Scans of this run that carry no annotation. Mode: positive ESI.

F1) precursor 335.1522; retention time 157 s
335.1472 100
320.8143 42
276.9195 34
199.0602 32
333.1494 32
143.1127 31
295.2440 30
322.2408 30
223.0882 28
149.0596 27

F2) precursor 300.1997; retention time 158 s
300.1993 100
193.1378 37
102.0910 21
216.1200 13
152.9925 11
283.0934 11
202.1141 11
185.8354 10
288.0237 10
102.1065 10

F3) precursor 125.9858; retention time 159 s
84.9574 100
83.0109 83
107.9538 79
115.0002 72
85.9576 67
125.9852 62

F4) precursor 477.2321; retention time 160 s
477.2311 100
389.2189 13
394.9805 11
406.7191 10
416.0697 10
405.6929 9
292.0408 9
392.7583 8
451.1914 8
427.8725 8

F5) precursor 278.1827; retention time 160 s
278.1834 100
166.0861 89
171.1341 39
180.9417 37
149.9061 35
140.1425 32
250.0303 28
135.0799 28
244.7624 27
242.9765 26

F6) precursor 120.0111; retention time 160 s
120.0094 100
118.0444 28
97.9907 25
102.0120 19

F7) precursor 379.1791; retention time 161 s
379.1753 100
222.9635 5
330.9138 5
193.0645 5
361.1665 4
343.3729 4
292.9077 4
238.0043 4
103.9555 4
272.8800 4

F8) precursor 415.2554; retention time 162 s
415.2548 100
133.0856 92
177.1110 45
89.0609 44
265.1709 27
221.1375 24
87.0424 21
134.0887 21
131.0717 19
371.2291 19

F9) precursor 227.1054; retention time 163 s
227.1065 100
183.0800 43
204.1290 34
207.0606 33
195.0373 33
173.1197 29
127.1105 25
143.9707 24
186.9540 19
215.8610 17

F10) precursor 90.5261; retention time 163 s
79.0168 100
88.0227 92

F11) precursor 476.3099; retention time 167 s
459.2800 100
133.0879 66
460.2820 52
89.0584 37
402.8769 19
329.9406 19
388.2379 19
396.8754 18
255.1092 18
327.2188 17

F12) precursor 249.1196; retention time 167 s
227.1064 100
213.1198 63
111.0818 61
175.0982 60
161.0667 57
231.1294 56
176.0997 49
157.0781 48
183.0744 45
233.0626 44

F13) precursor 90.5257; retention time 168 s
79.0156 100
87.5022 57
90.5251 56
88.0259 52

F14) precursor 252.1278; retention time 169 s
239.9875 100
154.9988 95
232.9321 90
157.0184 88
228.0587 86
234.9429 86
136.0105 80
216.9434 78
86.0958 76
175.0430 71

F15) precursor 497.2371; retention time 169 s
495.2411 100
433.2658 23
497.2397 23
407.9749 22
438.2395 19
444.5071 18
401.4771 17
490.0265 17
175.0957 16
492.0450 16

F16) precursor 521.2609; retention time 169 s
521.2560 100
151.1087 39
244.9986 38
179.0097 37
299.8928 35
443.0658 35
395.9807 32
130.1579 32
518.5770 32
498.4894 31

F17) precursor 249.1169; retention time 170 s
249.1165 100
227.1167 38
96.9950 35
187.1035 29
216.1065 29
144.0542 28
189.1002 28
204.0381 28
136.0547 27
189.0470 26

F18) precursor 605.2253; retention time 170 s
605.2212 100
603.2838 42
397.1294 39
503.2702 39
482.1209 38
507.9929 36
249.1095 32
371.0183 32
502.3292 32
526.0817 31

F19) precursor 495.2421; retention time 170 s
495.2416 100
437.2279 77
399.8729 59
438.2481 56
437.2516 44
361.4461 44
476.8252 42
437.2365 40
379.6802 38
267.9645 36

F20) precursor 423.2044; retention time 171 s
423.2025 100
421.2012 15
405.1933 10
393.8111 8
389.4188 7
240.1325 6
406.1895 6
243.8762 6
223.0735 6
381.1337 5

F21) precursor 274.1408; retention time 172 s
274.1390 100
264.1366 10
272.1251 10
170.8115 10
232.0286 10
111.0400 9
212.9256 9
198.9326 9
265.0974 8
214.0153 8

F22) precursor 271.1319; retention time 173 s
271.1307 100
249.1205 26
231.0299 22
238.0689 20
144.0757 20
233.0750 19
174.0683 18
238.1058 18
125.1293 12
162.9450 10

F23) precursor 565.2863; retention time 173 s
565.2825 100
562.2983 17
350.0911 16
202.1335 15
507.5000 14
478.4510 13
213.9513 12
408.1921 12
337.1146 11
370.2258 11

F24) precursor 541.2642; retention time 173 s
541.2648 100
539.2664 77
446.8545 42
481.2654 38
498.5031 35
189.0483 33
507.4776 33
239.1196 31
395.4745 31
99.0448 30

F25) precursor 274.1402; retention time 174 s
274.1393 100
220.1072 16
237.0453 12
272.1319 11
194.0721 11
193.0676 11
223.0173 11
232.0258 11
233.9688 11
115.0578 10

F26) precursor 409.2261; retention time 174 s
147.0474 100
145.0678 49
103.0194 41
341.2337 34
191.0737 34
368.1854 28
192.0807 26
277.1493 25
282.1238 24
358.7065 24

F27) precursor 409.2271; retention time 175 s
147.0465 100
145.0713 68
191.0745 33
189.0923 32
103.0196 30
370.8885 22
280.1963 21
282.1105 20
205.1279 20
235.1013 20

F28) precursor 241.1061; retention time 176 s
241.1051 100
233.0918 9
217.8499 9
223.0678 8
183.8912 7
84.9556 7
238.9723 7
144.9964 6
205.8007 5
200.9788 5

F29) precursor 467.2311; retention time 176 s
467.2284 100
465.2312 7
449.2180 5
449.8744 3
421.3073 3
335.8562 3
426.1711 3
452.2271 3
202.0884 3
358.1229 3

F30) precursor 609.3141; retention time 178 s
609.3087 100
541.4285 13
424.2719 11
470.9416 9
363.1384 8
477.9726 7
537.4191 7
476.9470 7
275.1222 6
432.9516 6

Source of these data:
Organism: Homo sapiens
MS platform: maXis
Study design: Skin molecules were sampled by swabbing the hands of volunteers and their mobile phones to test whether traces of a person can be detected on objects. Runs cover several hand samples per volunteer plus one phone sample.
Sample: method: C18 reverse phase, ESI positive, maXis; extract: ethanol-water (1:1); clinical group: healthy; material: hand skin swab
Dataset: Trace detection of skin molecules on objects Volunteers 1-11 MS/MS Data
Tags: proteomics
